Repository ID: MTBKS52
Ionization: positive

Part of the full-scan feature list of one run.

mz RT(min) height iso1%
143.964 0.45 2.2e1 -
101.971 0.45 4.1e0 -
107.076 0.47 4.1e0 -
155.008 0.49 2.9e1 -
107.950 0.51 6.1e0 -
135.948 0.52 1.4e1 -
100.933 0.52 6.1e0 -
146.951 0.52 4.1e0 -
117.945 0.52 1.7e1 -
111.027 0.52 7.1e0 -
115.970 0.56 6.1e0 -
106.994 0.56 5.1e0 -
128.959 0.57 2.4e1 -
185.992 0.58 2.0e1 -
183.000 0.58 8.1e0 -
112.968 0.59 7.1e0 -
107.075 0.59 6.5e0 -
193.942 0.60 5.1e0 -
118.949 0.62 1.0e1 -
113.967 0.63 4.1e1 -
159.973 0.63 9.1e0 -
142.968 0.64 1.5e1 -
117.941 0.65 1.5e1 -
158.966 0.66 3.9e1 -
139.973 0.66 1.2e1 -
116.994 0.70 1.8e1 -
676.833 0.70 1.1e1 -
643.873 0.71 4.3e1 -
327.907 0.71 4.1e1 -
285.900 0.71 3.0e1 -
105.009 0.71 3.0e1 -
133.004 0.71 2.2e1 -
500.914 0.71 1.5e1 -
161.002 0.71 9.1e0 -
171.078 0.72 3.2e1 -
263.945 0.72 2.8e1 -
232.930 0.72 1.9e1 -
153.042 0.72 1.9e1 -
124.048 0.72 1.7e1 -
105.969 0.72 1.3e1 -
